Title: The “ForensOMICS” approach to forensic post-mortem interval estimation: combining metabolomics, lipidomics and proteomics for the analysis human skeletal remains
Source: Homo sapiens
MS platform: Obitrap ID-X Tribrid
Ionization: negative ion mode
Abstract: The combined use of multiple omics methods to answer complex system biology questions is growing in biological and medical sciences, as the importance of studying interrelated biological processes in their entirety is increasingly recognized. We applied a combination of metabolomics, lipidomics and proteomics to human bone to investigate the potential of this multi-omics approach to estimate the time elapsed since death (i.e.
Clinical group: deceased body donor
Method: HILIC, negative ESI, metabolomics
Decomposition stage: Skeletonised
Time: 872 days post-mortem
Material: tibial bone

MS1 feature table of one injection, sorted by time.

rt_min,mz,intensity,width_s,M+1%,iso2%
2.74,548.4381,4.8e4,17,-,-
2.75,477.3025,2.8e5,7,28,-
2.76,531.3674,2.4e5,6,-,-
2.76,781.4399,7.3e4,4,-,-
2.76,412.3413,5.8e4,6,-,-
2.76,502.3598,5.5e4,10,-,-
2.77,368.0813,2.8e5,106,-,-
2.77,1010.0537,2.4e5,10,122,-
2.77,547.4349,1.5e5,7,-,-
2.77,669.4341,8.1e4,8,-,-
2.77,723.5253,8.1e4,10,-,-
2.77,586.3993,7.3e4,5,57,-
2.77,806.5708,7.1e4,11,-,-
2.77,987.5542,6.6e4,9,69,-
2.77,696.4526,5.7e4,7,-,-
2.77,1077.8170,5.1e4,2,-,-
2.77,520.3735,4.8e4,6,-,-
2.78,657.4342,2.1e5,7,37,40
2.78,403.3212,7.4e4,6,-,-
2.78,805.5676,6.8e4,13,-,-
2.78,784.5971,6.7e4,7,-,-
2.78,579.4718,6.2e4,5,-,-
2.78,988.9858,5.7e4,7,-,-
2.78,993.5908,5.7e4,7,91,-
2.78,521.0810,5.2e4,6,-,-
2.78,402.2845,5.0e4,7,-,-
2.79,508.3477,1.8e5,34,-,-
2.79,561.3773,1.3e5,7,34,-
2.79,532.3705,9.2e4,7,30,-
2.79,360.2739,6.4e4,7,-,-
2.79,639.4445,5.9e4,5,-,-
2.79,601.2776,5.2e4,5,-,-
2.79,650.3545,5.1e4,3,-,-
2.79,559.3053,5.0e4,17,-,-
2.79,543.3284,5.0e4,6,-,-
2.79,669.2649,4.6e4,3,-,-
2.80,439.3774,2.1e5,7,38,-
2.80,533.2900,1.7e5,5,28,-
2.80,519.3698,1.5e5,6,-,-
2.80,523.3080,1.5e5,4,26,-
2.80,677.5088,1.0e5,7,-,-
2.80,636.3716,9.4e4,7,-,-
2.80,1012.0521,8.1e4,8,-,-
2.80,674.4008,8.1e4,15,-,-
2.80,1004.0473,6.4e4,8,-,-
2.80,400.3052,6.1e4,5,-,-
2.80,503.3369,5.5e4,7,-,-
2.80,833.5976,5.4e4,11,-,-
2.80,1052.0844,5.0e4,10,93,-
2.81,607.3831,1.1e5,6,-,-
2.81,779.5514,8.2e4,6,-,-
2.81,374.1306,7.5e4,5,-,-
2.81,604.4227,6.7e4,8,-,-
2.81,611.4679,6.6e4,29,39,-
2.81,616.4603,6.4e4,8,-,-
2.81,765.5352,5.2e4,11,-,-
2.81,570.4511,4.8e4,7,-,-
2.81,607.4652,4.6e4,5,-,-
2.82,787.6250,2.8e5,6,76,25
2.82,371.3150,1.8e5,6,-,-
2.82,523.3388,1.3e5,6,-,-
2.82,783.5943,1.0e5,9,-,-
2.82,797.5769,9.8e4,5,-,-
2.82,587.5060,8.2e4,4,57,-
2.82,390.8898,7.5e4,20,-,-
2.82,374.2897,7.1e4,8,-,-
2.82,505.3339,6.5e4,5,-,-
2.82,353.1621,6.4e4,4,-,-
2.82,557.4666,6.2e4,10,-,-
2.82,579.5451,6.1e4,5,-,-
2.82,513.3773,6.1e4,6,-,-
2.82,613.4884,5.4e4,4,-,-
2.82,551.3576,5.1e4,5,-,-
2.82,423.1442,4.9e4,2,-,-
2.82,484.3283,4.7e4,8,-,-
2.82,1125.6245,4.7e4,5,-,-
2.83,419.3178,3.1e5,51,36,-
2.83,493.3562,3.0e5,17,33,-
2.83,616.3504,2.8e5,17,43,-
2.83,497.3250,2.7e5,7,43,-
2.83,481.3288,2.6e5,11,37,36
2.83,1005.5668,2.1e5,6,57,35
2.83,544.3113,2.1e5,11,38,12
2.83,569.3344,2.0e5,12,35,-
2.83,673.3971,1.9e5,22,-,-
2.83,461.3618,1.8e5,6,-,-
2.83,403.2867,1.7e5,15,39,-
2.83,501.3568,1.7e5,12,-,-
2.83,596.4983,1.7e5,5,34,-
2.83,684.4529,1.6e5,15,-,-
2.83,378.9166,1.6e5,22,-,-
2.83,568.3598,1.6e5,7,58,-
2.83,353.3045,1.6e5,14,-,-
2.83,640.4043,1.6e5,10,-,-
2.83,439.2821,1.6e5,9,45,35
2.83,575.4327,1.5e5,5,-,-
2.83,705.3696,1.5e5,6,31,-
2.83,379.3200,1.3e5,8,25,-
2.83,564.2638,1.3e5,5,34,-
2.83,536.3493,1.2e5,5,45,-
2.83,446.9039,1.2e5,38,-,-
2.83,520.9083,9.9e4,29,-,-
2.83,431.3512,9.6e4,13,-,-
2.83,731.4394,8.5e4,20,-,-
2.83,651.4939,8.5e4,4,-,-
2.83,655.4413,8.5e4,5,-,-
2.83,524.3432,8.1e4,3,-,-
2.83,411.2685,8.0e4,8,-,-
2.83,1004.5473,7.9e4,9,-,-
2.83,372.3186,7.6e4,5,-,-
2.83,405.3356,7.3e4,9,-,-
2.83,581.4513,7.3e4,6,51,-
2.83,979.5520,7.2e4,8,-,-
2.83,375.1475,7.1e4,7,-,-
2.83,780.5550,6.6e4,4,-,-
2.83,369.2998,6.6e4,5,-,-
2.83,772.4835,6.5e4,15,70,-
2.83,579.4958,6.4e4,14,-,-
2.83,519.3076,6.1e4,7,-,-
2.83,690.4965,6.0e4,8,-,-
2.83,659.3133,5.8e4,5,-,-
2.83,422.1110,5.6e4,13,-,-
2.83,406.2692,5.4e4,11,-,-
2.83,595.3760,5.3e4,5,-,-
2.83,901.7102,4.9e4,7,-,-
2.83,393.3356,4.9e4,27,-,-
2.83,487.3048,4.7e4,8,-,-
2.84,379.2781,1.5e5,11,-,-
2.84,400.0939,1.4e5,11,-,-
2.84,989.0479,1.2e5,9,132,-
2.84,847.4709,1.2e5,6,48,-
2.84,381.3356,1.1e5,9,37,-
2.84,477.3223,8.2e4,6,-,-
2.84,509.3490,7.7e4,9,-,-
2.84,495.3828,5.8e4,3,-,-
2.84,737.5035,5.5e4,7,-,-
2.84,489.4409,5.5e4,8,-,-
2.84,471.3790,5.0e4,6,-,-
2.85,463.3772,1.1e5,8,39,-
2.85,610.4565,1.0e5,26,-,-
2.85,543.3671,9.2e4,4,-,-
2.85,591.3258,9.0e4,6,-,-
2.85,551.4659,9.0e4,10,46,-
2.85,537.4870,7.7e4,3,-,-
2.85,608.3867,5.6e4,5,-,-
2.85,606.3218,5.3e4,17,-,-
2.85,377.3003,5.3e4,35,-,-
2.85,617.4247,5.2e4,9,-,-
2.85,627.3658,4.7e4,6,-,-
2.86,574.4532,1.2e5,10,-,-
2.86,480.3078,1.2e5,5,27,-
2.86,580.5285,1.0e5,5,-,-
2.86,402.2630,9.5e4,5,-,-
2.86,405.3021,9.4e4,21,-,-
2.86,425.3039,8.1e4,6,-,-
2.86,1017.0607,7.9e4,8,110,-
2.86,1023.5685,7.6e4,10,-,-
2.86,529.4247,5.5e4,11,-,-
2.86,805.6210,5.4e4,19,-,-
2.86,475.3053,5.4e4,6,-,-
2.86,438.2872,5.2e4,14,-,-
2.86,660.4857,5.1e4,8,-,-
2.86,561.4109,4.9e4,9,-,-
2.87,499.3410,2.9e5,7,28,-
2.87,481.4243,1.9e5,6,40,-
2.87,452.9208,1.6e5,26,-,-
2.87,563.5024,1.5e5,6,58,-
2.87,695.4847,1.4e5,10,-,-
2.87,705.4780,9.3e4,9,53,-
2.87,578.5131,8.6e4,5,37,-
2.87,638.3859,8.1e4,9,54,-
2.87,353.2794,7.2e4,5,-,-
2.87,451.3395,6.5e4,6,-,-
2.87,462.3651,6.2e4,6,-,-
2.87,379.1776,5.6e4,5,-,-
2.87,621.4547,5.4e4,10,-,-
2.87,618.4782,5.3e4,9,-,-
2.87,526.8651,5.3e4,11,-,-
2.87,886.5177,5.3e4,5,72,-
2.87,715.6252,5.2e4,4,-,-
2.87,465.3930,5.0e4,12,-,-
2.88,613.5209,2.7e5,7,40,14
2.88,653.4611,2.0e5,7,44,-
2.88,785.6090,1.5e5,9,45,-
2.88,434.3257,1.3e5,5,-,-
2.88,908.5141,1.2e5,6,111,-
2.88,821.5975,1.1e5,8,-,-
2.88,641.3744,1.1e5,18,-,-
2.88,595.2570,9.8e4,5,-,-
2.88,380.2710,9.7e4,11,-,-
2.88,691.5346,9.0e4,8,48,-
2.88,620.4539,8.0e4,6,-,-
2.88,439.3522,7.7e4,13,-,-
2.88,644.4452,7.6e4,19,-,-
2.88,618.4379,7.3e4,8,-,-
2.88,625.4483,7.2e4,10,51,-
2.88,590.2791,6.8e4,8,-,-
2.88,545.4670,6.5e4,10,-,-
2.88,443.3147,6.5e4,6,-,-
2.88,463.3246,6.0e4,15,-,-
